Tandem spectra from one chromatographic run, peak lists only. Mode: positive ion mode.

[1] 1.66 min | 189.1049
# mass/charge;INTENSITY
131.0621;0.08
159.0940;1.00
160.0970;0.11
189.1051;0.52

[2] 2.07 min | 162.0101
# mass/charge;INTENSITY
119.0607;0.12
132.0685;1.00
133.0726;0.21

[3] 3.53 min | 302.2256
# mass/charge;INTENSITY
257.2036;0.09
283.1852;0.04
285.1977;0.82
286.2018;0.13
302.2244;1.00

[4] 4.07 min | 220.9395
# mass/charge;INTENSITY
119.0854;0.05
188.1199;0.07
203.1460;0.53
204.1486;0.12
219.1766;1.00
